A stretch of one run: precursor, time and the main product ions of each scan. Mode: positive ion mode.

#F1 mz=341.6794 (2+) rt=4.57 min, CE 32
#mz	Relative intensity
397.537	0.11
320.186	0.32
319.685	1.00
311.177	0.10
310.681	0.15
304.681	0.11
273.119	0.13
263.145	0.11
254.137	0.16
249.100	0.13
240.642	0.11
240.140	0.42
225.129	0.20
221.104	0.12
207.114	0.09
165.056	0.08
155.118	0.13
147.077	0.20
136.076	0.22
132.102	0.13
129.066	0.13
113.071	0.10
110.072	0.75
102.055	0.17
86.096	0.54
84.081	0.14
84.044	0.13
60.045	0.66

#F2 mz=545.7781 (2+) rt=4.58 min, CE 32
#mz	Relative intensity
545.778	1.00
537.263	0.03
536.773	0.04
531.273	0.08
530.774	0.20
489.742	0.04
489.239	0.14
480.228	0.03
474.732	0.03
474.230	0.11
331.158	0.07
201.086	0.03
175.119	0.02
173.092	0.08
155.082	0.02
147.077	0.04
143.082	0.03
130.050	0.02
129.102	0.05
129.066	0.03
125.071	0.05
110.072	0.15
102.055	0.05
101.071	0.03
86.096	0.05
84.081	0.05
84.045	0.09
83.060	0.03

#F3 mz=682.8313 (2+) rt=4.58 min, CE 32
#mz	Relative intensity
682.837	1.00
677.023	0.03
674.323	0.04
673.824	0.04
655.362	0.05
655.030	0.07
654.694	0.09
649.357	0.03
638.344	0.12
601.305	0.05
592.296	0.06
578.301	0.04
532.766	0.03
302.799	0.03
269.162	0.04
266.161	0.03
251.152	0.04
201.125	0.09
195.088	0.03
157.097	0.04
156.078	0.04
147.077	0.10
136.076	0.04
130.050	0.04
129.102	0.11
110.071	0.39
102.055	0.05
101.071	0.05

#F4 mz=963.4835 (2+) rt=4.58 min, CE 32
#mz	Relative intensity
1365.601	0.02
963.471	1.00
955.458	0.02
954.963	0.04
954.457	0.03
911.452	0.03
910.954	0.05
857.413	0.05
856.909	0.12
856.408	0.19
854.403	0.02
836.330	0.02
804.401	0.03
803.895	0.03
795.391	0.03
794.890	0.03
747.353	0.04
683.305	0.03
462.259	0.03
442.196	0.02
347.229	0.04
295.140	0.04
258.109	0.02
244.130	0.04
226.119	0.04
216.097	0.03
215.139	0.02
187.144	0.17

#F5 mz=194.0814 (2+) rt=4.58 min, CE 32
#mz	Relative intensity
194.085	0.18
179.958	0.14
177.057	0.24
165.977	0.28
162.014	0.09
161.983	0.14
161.953	0.10
149.062	0.15
147.966	1.00
144.055	0.16
135.045	0.41
129.955	0.14
115.940	0.14
105.957	0.10
103.940	0.48
89.623	0.09
88.952	0.11
84.960	0.36
72.081	0.12
58.066	0.11

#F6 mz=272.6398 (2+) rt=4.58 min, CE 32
#mz	Relative intensity
304.160	0.18
258.901	1.00
240.890	0.19
230.908	0.24
227.139	0.13
220.885	0.12
218.868	0.17
216.048	0.55
213.125	0.12
203.882	0.16
202.913	0.49
185.126	0.10
175.121	0.13
169.547	0.10
160.034	0.23
158.020	0.14
103.038	0.12
102.055	0.11
86.096	0.17
72.081	0.23
70.065	0.23
68.475	0.10
68.275	0.19
62.981	0.10
57.108	0.09
55.047	0.10
52.619	0.09

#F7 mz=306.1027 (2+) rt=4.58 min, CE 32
#mz	Relative intensity
306.103	0.56
275.106	0.31
250.587	0.21
185.023	0.24
136.062	1.00
111.044	0.31
84.045	0.31
74.060	0.19
51.523	0.16

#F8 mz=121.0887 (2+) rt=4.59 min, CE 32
#mz	Relative intensity
148.112	0.10
134.096	0.07
121.088	0.86
111.023	0.78
107.073	0.16
106.964	0.22
105.070	0.04
104.948	0.25
104.058	0.05
103.055	0.08
102.970	0.09
97.008	0.39
94.064	0.15
93.070	0.23
93.057	0.11
93.012	0.14
92.948	0.04
91.940	0.05
91.055	0.05
88.953	0.27
84.960	1.00
79.054	0.06
78.997	0.16
60.987	0.04
58.943	0.04

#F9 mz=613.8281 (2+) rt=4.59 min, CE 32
#mz	Relative intensity
987.529	0.02
867.515	0.02
813.420	0.04
812.903	0.07
812.399	0.08
786.445	0.02
658.353	0.06
613.830	1.00
605.316	0.03
604.823	0.02
542.598	0.05
542.271	0.10
541.943	0.11
494.274	0.02
332.148	0.05
240.137	0.03
235.094	0.02
222.127	0.02
215.138	0.04
188.148	0.02
187.144	0.17
185.092	0.03
157.098	0.04
139.088	0.02
129.102	0.26
110.071	0.07
101.071	0.04
86.097	0.05

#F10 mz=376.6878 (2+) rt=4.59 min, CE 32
#mz	Relative intensity
291.402	0.68
147.077	0.88
129.102	0.60
110.071	1.00
84.044	0.87
70.066	0.59
64.667	0.49

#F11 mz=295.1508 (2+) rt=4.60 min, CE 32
#mz	Relative intensity
482.388	0.54
262.892	0.50
235.582	0.56
111.060	0.59
89.160	0.54
86.097	1.00
84.080	0.55
84.044	0.63
64.747	0.49
51.623	0.42

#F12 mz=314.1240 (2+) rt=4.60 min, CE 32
#mz	Relative intensity
300.062	1.00
298.047	0.07
284.033	0.09
282.054	0.23
228.888	0.07
215.102	0.09
209.081	0.07
187.109	0.15
175.179	0.07
166.073	0.19
136.063	0.26
91.055	0.09
85.029	0.23
72.081	0.12
60.054	0.07

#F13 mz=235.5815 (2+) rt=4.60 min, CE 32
#mz	Relative intensity
373.136	0.06
355.128	0.11
302.102	0.06
284.092	0.10
243.029	0.06
242.043	0.07
235.582	0.37
227.069	0.07
226.577	0.05
225.018	0.13
206.063	0.11
199.571	0.11
196.078	0.04
190.565	0.13
187.575	0.12
187.073	1.00
178.567	0.07
178.068	0.36
169.555	0.05
169.062	0.08
142.058	0.05
114.092	0.05
98.024	0.04
86.096	0.15

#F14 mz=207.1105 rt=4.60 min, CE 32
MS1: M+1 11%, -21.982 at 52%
#mz	Relative intensity
207.111	1.00

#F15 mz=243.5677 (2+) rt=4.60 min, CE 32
#mz	Relative intensity
397.083	0.13
380.051	0.06
354.074	0.08
337.058	0.21
336.064	0.11
309.066	0.10
308.073	0.06
282.052	0.09
254.059	0.10
235.055	0.18
234.560	0.08
226.050	0.09
217.536	0.07
212.052	0.12
203.540	0.06
200.052	0.08
191.047	0.18
185.549	0.13
185.047	1.00
176.534	0.09
176.041	0.21
171.048	0.06
163.544	0.11
162.044	0.17
155.036	0.08
90.055	0.36
88.039	0.22
70.029	0.14

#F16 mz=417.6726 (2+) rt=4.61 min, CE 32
#mz	Relative intensity
346.150	0.56
345.144	0.10
330.153	0.16
328.144	0.10
301.113	0.05
244.092	0.28
231.124	0.36
230.122	0.29
229.118	0.28
227.067	0.10
203.129	0.85
202.127	0.83
201.124	1.00
183.112	0.11
159.093	0.12
155.118	0.06
141.102	0.10
133.061	0.52
130.065	0.09
129.066	0.05
110.071	0.06
101.071	0.05
88.039	0.22
87.101	0.12
87.056	0.05
86.097	0.44
84.045	0.13
70.065	0.07

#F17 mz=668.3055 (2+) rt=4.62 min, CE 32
#mz	Relative intensity
1143.533	0.26
1015.459	0.20
928.443	0.42
668.306	1.00
659.794	0.27
659.301	0.32
615.785	0.37
606.779	0.20
575.279	0.20
572.270	0.28
355.164	0.23
303.130	0.30
244.130	0.20
240.136	0.22
239.151	0.19
226.119	0.20
216.098	0.47
193.082	0.78
187.072	0.42
175.071	0.29
159.077	0.56
145.061	0.19
141.066	0.46
129.103	0.42
106.050	0.33
105.066	0.20
102.055	0.25
101.071	0.43

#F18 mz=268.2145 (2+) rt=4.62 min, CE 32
#mz	Relative intensity
419.338	0.24
407.291	0.09
389.279	0.08
345.250	0.10
291.208	0.17
268.215	1.00
260.205	0.13
259.704	0.38
259.209	0.46
251.199	0.11
250.697	0.38
241.692	0.14
220.668	0.09
219.140	0.16
210.674	0.10
210.172	0.29
201.658	0.31
173.131	0.08
157.063	0.08
151.088	0.07
136.061	0.21
129.138	0.22
112.112	0.82
99.080	0.70
98.097	0.25
84.081	0.46
81.070	0.92
58.065	0.34

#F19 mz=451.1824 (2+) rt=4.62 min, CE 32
#mz	Relative intensity
471.160	0.14
470.156	1.00
453.130	0.13
451.182	0.09
435.116	0.05
432.209	0.06
415.183	0.05
399.119	0.05
381.107	0.14
355.129	0.14
344.144	0.14
343.160	0.11
302.105	0.11
284.092	0.12
243.029	0.11
229.118	0.24
225.019	0.22
204.098	0.51
202.126	0.05
201.124	0.58
187.071	0.25
186.087	0.06
183.113	0.05
170.044	0.17
145.061	0.07
124.040	0.08
87.055	0.15
86.097	0.12

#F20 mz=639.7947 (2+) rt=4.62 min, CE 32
#mz	Relative intensity
940.414	0.21
871.418	0.27
853.403	0.39
754.338	0.33
750.354	0.18
622.283	0.22
587.267	0.20
578.762	0.17
578.262	0.19
511.213	0.23
383.155	0.36
355.162	1.00
337.150	0.34
303.127	0.26
286.104	0.17
284.088	0.28
240.135	0.19
216.098	0.51
199.071	0.23
193.082	0.90
181.060	0.28
175.073	0.33
129.102	0.60
110.072	0.22
106.050	0.41
105.066	0.22
102.055	0.20
101.071	0.60

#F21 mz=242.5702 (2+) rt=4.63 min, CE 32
#mz	Relative intensity
395.083	0.11
335.068	0.18
334.067	0.11
253.059	0.11
234.557	0.19
234.061	0.18
229.004	0.28
227.940	0.41
211.554	0.15
211.055	0.13
201.924	0.31
198.054	0.20
196.919	0.13
190.050	0.13
185.557	0.13
185.048	0.16
184.548	0.26
184.049	0.69
183.913	1.00
177.047	0.09
175.045	0.13
162.552	0.14
104.107	0.25
90.055	0.43
88.040	0.22
86.097	0.10
70.029	0.21
69.070	0.08

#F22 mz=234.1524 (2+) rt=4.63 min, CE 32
#mz	Relative intensity
368.229	0.11
282.055	0.05
269.161	0.11
185.164	0.04
177.048	0.05
171.149	0.12
163.541	0.06
157.082	0.04
156.077	1.00
145.050	0.08
110.072	0.25
88.039	0.06
86.096	0.07
72.081	0.85
55.055	0.07

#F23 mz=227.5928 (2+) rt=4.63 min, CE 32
#mz	Relative intensity
312.145	0.05
247.014	0.07
230.005	0.11
227.593	0.14
219.581	0.05
219.080	0.29
218.587	0.07
213.923	0.07
210.992	0.09
203.939	0.11
201.924	0.12
192.983	0.06
191.583	0.12
185.929	0.13
184.077	0.07
183.912	0.36
183.114	0.06
182.578	0.07
179.086	0.13
170.080	0.11
169.071	0.07
168.926	0.11
156.577	0.06
141.103	0.08
116.071	0.06
112.113	0.10
86.097	1.00
84.081	0.06

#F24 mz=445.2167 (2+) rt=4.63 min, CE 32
#mz	Relative intensity
241.084	0.13
201.124	0.64
183.114	0.12
147.077	0.17
130.050	0.32
129.103	0.32
110.072	0.58
102.056	0.13
101.071	0.17
88.039	0.16
86.981	0.10
86.097	0.34
84.081	0.14
84.045	1.00
72.082	0.13
68.030	0.09

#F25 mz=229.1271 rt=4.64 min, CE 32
#mz	Relative intensity
116.071	1.00
86.097	0.57
70.065	0.08

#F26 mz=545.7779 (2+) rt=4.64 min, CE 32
#mz	Relative intensity
545.778	1.00
531.269	0.13
530.776	0.30
489.234	0.13
474.229	0.14
331.161	0.39
252.074	0.16
251.141	0.12
238.127	0.07
237.129	0.10
201.125	0.10
187.145	0.08
176.586	0.06
173.093	0.11
164.116	0.06
147.078	0.21
136.076	0.20
132.010	0.05
130.050	0.07
129.102	0.18
110.071	0.74
101.072	0.11
91.099	0.05
86.097	0.10
84.081	0.19
84.045	0.27

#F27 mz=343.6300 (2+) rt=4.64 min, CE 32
#mz	Relative intensity
335.117	0.05
333.084	0.05
326.607	0.06
321.118	0.10
312.111	0.07
306.098	0.09
305.599	0.22
304.103	0.06
303.601	0.10
296.594	0.08
283.602	0.05
282.595	0.14
273.590	0.05
263.077	0.05
253.093	0.16
229.119	0.29
201.124	1.00
188.071	0.14
183.113	0.06
170.059	0.07
159.092	0.17
141.102	0.05
130.065	0.26
110.071	0.27
88.039	0.22
87.055	0.37
86.096	0.18
70.029	0.07

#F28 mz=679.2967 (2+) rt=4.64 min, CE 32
#mz	Relative intensity
1171.516	0.02
900.396	0.02
851.376	0.02
829.367	0.02
772.339	0.02
679.298	1.00
670.785	0.04
670.299	0.02
644.257	0.03
626.775	0.02
586.761	0.04
586.262	0.10
550.246	0.02
529.233	0.07
528.751	0.10
430.151	0.04
324.081	0.03
193.083	0.02
187.072	0.04
159.077	0.08
145.059	0.02
141.066	0.08
129.103	0.04
124.039	0.02
106.050	0.01
102.055	0.03
101.071	0.03
96.044	0.02

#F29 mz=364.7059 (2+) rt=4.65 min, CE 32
#mz	Relative intensity
427.280	0.02
364.706	1.00
356.194	0.05
343.686	0.03
343.186	0.06
308.665	0.10
308.164	0.42
299.653	0.03
299.157	0.03
288.204	0.03
287.678	0.04
287.178	0.13
286.643	0.05
278.150	0.02
257.111	0.02
230.636	0.08
222.657	0.08
175.119	0.05
166.114	0.07
128.071	0.10
115.087	0.03
112.087	0.06
110.060	0.08
102.055	0.05
86.097	0.09
84.044	0.08
82.065	0.04
70.065	0.10

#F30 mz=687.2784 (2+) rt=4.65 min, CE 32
#mz	Relative intensity
947.489	0.03
765.394	0.03
687.277	1.00
678.295	0.06
670.238	0.06
669.245	0.07
594.249	0.05
576.309	0.03
536.736	0.05
483.166	0.12
482.164	0.10
465.139	0.05
458.192	0.09
457.184	0.08
368.136	0.08
367.139	0.08
350.121	0.09
349.125	0.09
327.131	0.06
270.105	0.04
254.095	0.07
253.093	0.17
235.082	0.04
201.124	0.03
156.077	0.05
129.102	0.05
111.076	0.06
110.072	0.49

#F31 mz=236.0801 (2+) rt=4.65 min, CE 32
#mz	Relative intensity
373.144	0.06
355.129	0.09
302.836	0.05
302.765	0.05
284.093	0.09
270.036	0.04
243.029	0.06
242.046	0.09
236.081	0.06
227.071	0.08
226.052	0.04
225.017	0.14
206.065	0.07
201.122	0.05
199.570	0.09
190.565	0.12
187.576	0.14
187.074	1.00
178.567	0.08
178.068	0.40
171.007	0.05
169.555	0.07
169.062	0.07
114.091	0.04
112.922	0.04
86.096	0.17
53.290	0.04

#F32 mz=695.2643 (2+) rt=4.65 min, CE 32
#mz	Relative intensity
884.851	0.10
695.271	1.00
686.259	0.30
677.754	0.15
677.252	0.12
643.236	0.06
642.732	0.10
602.229	0.12
339.078	0.08
311.089	0.06
302.821	0.06
216.100	0.09
141.067	0.08
129.102	0.28
110.071	0.18
105.066	0.06
101.071	0.07

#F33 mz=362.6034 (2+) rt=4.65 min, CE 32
#mz	Relative intensity
538.120	0.07
520.104	0.05
495.130	0.04
430.116	0.09
404.100	0.05
387.073	0.09
362.603	0.45
354.100	0.18
353.598	0.64
231.062	0.06
215.562	0.15
203.050	0.04
202.553	0.24
194.042	0.08
188.070	0.28
172.626	0.04
170.062	0.07
159.092	0.70
146.061	0.06
132.081	0.11
131.069	0.08
130.065	1.00
121.040	0.09
110.072	0.16
87.055	0.07
86.097	0.11

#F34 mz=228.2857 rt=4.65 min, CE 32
#mz	Relative intensity
116.071	1.00
86.096	0.66
70.065	0.10

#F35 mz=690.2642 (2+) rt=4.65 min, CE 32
#mz	Relative intensity
1130.883	0.38
1056.507	0.59
681.769	0.74
681.267	1.00
672.255	0.77
597.243	0.80
588.715	0.43
539.742	0.99
451.716	0.40
324.081	0.79
302.784	0.61
193.414	0.41
110.072	0.92
95.604	0.30

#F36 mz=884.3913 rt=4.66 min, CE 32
#mz	Relative intensity
818.146	1.00
770.257	0.88
577.724	0.81
239.912	0.79
148.837	0.86
78.046	0.75

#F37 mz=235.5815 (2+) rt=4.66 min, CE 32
#mz	Relative intensity
328.123	0.07
284.092	0.06
243.029	0.08
235.583	0.39
225.017	0.09
206.060	0.08
190.565	0.11
187.576	0.14
187.074	1.00
178.068	0.25
151.065	0.06
118.397	0.05
86.097	0.14
66.022	0.05
62.874	0.06

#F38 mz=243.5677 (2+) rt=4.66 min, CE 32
#mz	Relative intensity
185.081	0.60
101.060	0.06
85.029	1.00
83.049	0.15

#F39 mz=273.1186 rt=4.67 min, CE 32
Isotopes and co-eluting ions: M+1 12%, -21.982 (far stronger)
#mz	Relative intensity
273.119	1.00
258.900	0.02
255.108	0.01
230.906	0.01
226.957	0.01
216.048	0.06
202.912	0.01
160.035	0.02
158.019	0.01
149.068	0.01
77.969	0.01

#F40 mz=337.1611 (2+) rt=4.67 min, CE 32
#mz	Relative intensity
612.252	0.08
434.208	0.11
433.204	0.76
416.182	0.08
415.196	0.14
337.160	0.36
328.155	0.08
304.162	0.09
259.092	0.10
241.129	0.13
239.152	0.11
214.128	0.08
213.123	1.00
195.113	0.23
157.108	0.11
153.103	0.08
152.071	0.25
148.060	0.13
130.050	0.17
129.103	0.08
114.055	0.21
112.087	0.19
102.055	0.26
98.097	0.24
96.045	0.08
84.045	0.27
72.081	0.24
70.065	0.26

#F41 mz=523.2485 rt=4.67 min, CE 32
#mz	Relative intensity
523.249	0.45
273.119	1.00
201.124	0.07
110.072	0.08
86.097	0.05

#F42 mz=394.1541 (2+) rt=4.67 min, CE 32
#mz	Relative intensity
668.248	0.05
640.230	0.06
483.161	0.06
482.163	0.21
378.103	0.06
368.123	0.09
350.112	0.07
349.129	0.06
333.090	0.05
320.627	0.08
312.115	0.06
303.604	0.07
263.079	0.06
253.093	0.30
235.085	0.09
225.099	0.05
170.061	0.05
159.092	0.24
131.067	0.05
130.065	1.00
120.066	0.85
110.071	0.61
102.055	0.22
88.039	0.18
87.056	0.18
74.060	0.38
70.065	0.07
56.050	0.07

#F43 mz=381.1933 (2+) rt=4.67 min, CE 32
#mz	Relative intensity
546.287	0.83
528.274	0.25
433.206	0.26
417.245	0.86
372.679	0.83
372.189	0.83
364.170	0.28
349.679	0.68
342.156	0.28
304.161	0.48
288.205	0.31
267.060	0.26
216.098	0.42
213.087	0.32
188.103	0.59
175.120	0.25
171.077	0.40
143.081	0.32
129.102	0.23
129.066	0.27
102.055	0.30
88.040	0.40
87.055	1.00
86.096	0.54
84.045	0.57
74.060	0.23
72.081	0.27
70.065	0.31

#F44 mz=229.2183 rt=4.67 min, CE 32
#mz	Relative intensity
116.071	1.00
86.096	0.56
70.065	0.07

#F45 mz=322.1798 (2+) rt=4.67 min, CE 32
#mz	Relative intensity
300.686	0.28
300.185	1.00
291.675	0.04
244.143	0.10
243.643	0.55
222.656	0.16
175.119	0.06
166.115	0.09
128.071	0.04
112.087	0.05
110.059	0.05
86.096	0.11
84.045	0.06
70.065	0.09

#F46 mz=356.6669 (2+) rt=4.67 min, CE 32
#mz	Relative intensity
334.185	0.06
319.185	0.06
225.080	0.09
224.078	1.00
219.129	0.05
178.072	0.38
156.077	0.04
129.103	0.05
110.072	0.11
86.097	0.15
84.045	0.05
72.081	0.06
70.065	0.08

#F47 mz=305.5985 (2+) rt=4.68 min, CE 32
#mz	Relative intensity
386.872	0.23
287.959	0.30
282.591	0.38
273.586	0.32
219.870	0.32
218.868	0.57
202.872	0.45
123.378	0.22
110.071	0.84
88.039	0.39
84.081	0.27
84.045	1.00
80.806	0.23
72.081	0.69
70.029	0.26

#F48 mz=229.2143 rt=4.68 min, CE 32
#mz	Relative intensity
116.071	1.00
86.096	0.58
70.065	0.06

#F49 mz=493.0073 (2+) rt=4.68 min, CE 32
#mz	Relative intensity
670.842	0.11
534.641	0.06
493.007	0.37
367.173	0.05
266.163	0.06
201.122	0.05
187.144	0.06
187.076	0.08
173.127	0.06
159.076	0.07
156.077	0.12
147.077	0.07
141.065	0.05
139.128	0.05
136.075	0.24
129.103	0.32
121.741	0.05
110.071	1.00
102.055	0.08
101.071	0.06
86.096	0.32
84.081	0.24
84.045	0.21
83.061	0.05
72.081	0.10
70.065	0.31

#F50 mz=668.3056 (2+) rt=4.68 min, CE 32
#mz	Relative intensity
1143.519	0.22
1015.463	0.20
928.423	0.38
668.306	1.00
659.795	0.27
659.297	0.27
615.784	0.32
606.779	0.19
575.277	0.21
572.264	0.19
355.162	0.19
303.132	0.31
272.124	0.22
240.136	0.19
226.122	0.19
216.097	0.54
193.082	0.85
187.071	0.45
175.072	0.37
159.077	0.62
145.061	0.22
141.066	0.44
129.102	0.57
110.071	0.27
106.050	0.33
105.066	0.24
102.055	0.20
101.071	0.39

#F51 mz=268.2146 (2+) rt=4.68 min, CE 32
#mz	Relative intensity
419.339	0.23
291.207	0.18
268.214	0.86
260.202	0.10
259.704	0.30
259.208	0.34
258.036	0.36
250.696	0.26
240.026	0.44
222.017	0.10
219.138	0.18
212.032	0.25
210.173	0.32
208.990	0.16
201.660	0.41
194.975	0.09
194.021	1.00
193.018	0.28
176.011	0.13
136.063	0.11
129.138	0.21
112.112	0.69
99.081	0.73
98.096	0.21
84.960	0.09
84.081	0.40
81.070	0.99
58.065	0.23

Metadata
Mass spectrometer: Thermo Q Exactive HF-X Orbitrap
Run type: pooled QC
Run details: chromatography: Reversed phase; Acquity UPLC HSS T3 C18 (100 x 2.1mm, 1.8um); material: Seminal plasma
Project: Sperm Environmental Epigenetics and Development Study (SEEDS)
